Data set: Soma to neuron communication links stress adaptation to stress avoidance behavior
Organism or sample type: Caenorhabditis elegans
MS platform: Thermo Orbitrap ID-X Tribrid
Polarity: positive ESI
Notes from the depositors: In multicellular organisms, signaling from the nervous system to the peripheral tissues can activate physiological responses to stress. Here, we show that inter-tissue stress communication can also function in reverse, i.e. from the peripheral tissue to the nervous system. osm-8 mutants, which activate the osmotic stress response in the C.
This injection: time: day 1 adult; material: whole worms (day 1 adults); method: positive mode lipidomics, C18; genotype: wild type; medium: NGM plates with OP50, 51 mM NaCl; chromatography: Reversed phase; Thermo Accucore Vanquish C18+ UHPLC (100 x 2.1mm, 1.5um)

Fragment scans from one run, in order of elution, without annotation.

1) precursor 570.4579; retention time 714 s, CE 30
large, >20% | 89.0597 / 94.9766 / 133.0861 / 330.3205 / 496.1819

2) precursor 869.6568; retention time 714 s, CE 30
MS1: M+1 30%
large, >20% | 184.0731
medium, 5-20% | 185.0768 / 300.0147 / 511.3868 / 811.5933
small, <5% | 91.9594 / 140.8327

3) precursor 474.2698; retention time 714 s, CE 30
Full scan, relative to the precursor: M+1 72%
large, >20% | 72.9296 / 78.0191 / 145.8893 / 187.8692

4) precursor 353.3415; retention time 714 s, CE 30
large, >20% | 188.0046 / 209.2905 / 223.4536

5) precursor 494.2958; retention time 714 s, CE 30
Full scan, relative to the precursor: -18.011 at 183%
large, >20% | 63.0687 / 68.2705 / 339.9087

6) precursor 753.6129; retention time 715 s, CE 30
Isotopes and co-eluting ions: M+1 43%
large, >20% | 184.0734
small, <5% | 86.0963 / 124.9997 / 185.0764 / 753.6117

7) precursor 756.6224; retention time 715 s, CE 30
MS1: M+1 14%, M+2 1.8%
large, >20% | 184.0731 / 185.0766 / 186.0777
medium, 5-20% | 615.5245
small, <5% | 86.0966 / 124.9995 / 187.0812 / 601.5148 / 614.5204 / 756.6227

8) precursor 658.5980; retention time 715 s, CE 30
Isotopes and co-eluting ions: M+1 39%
large, >20% | 89.0599 / 130.8969 / 133.0864 / 245.0549 / 342.7303

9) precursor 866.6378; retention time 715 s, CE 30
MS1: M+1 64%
large, >20% | 184.0732
small, <5% | 184.0524 / 683.9791 / 808.5941

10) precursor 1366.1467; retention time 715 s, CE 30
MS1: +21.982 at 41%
large, >20% | 170.0426 / 184.0722 / 289.2526 / 847.1782

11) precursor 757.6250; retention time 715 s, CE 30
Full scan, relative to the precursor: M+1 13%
large, >20% | 184.0731 / 185.0769
medium, 5-20% | 186.0780
small, <5% | 86.0961 / 184.0522 / 187.0817 / 252.2787 / 532.3492 / 616.5262

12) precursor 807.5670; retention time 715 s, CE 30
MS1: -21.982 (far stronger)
large, >20% | 184.0732
small, <5% | 86.0962 / 124.9996 / 146.9815 / 624.5025
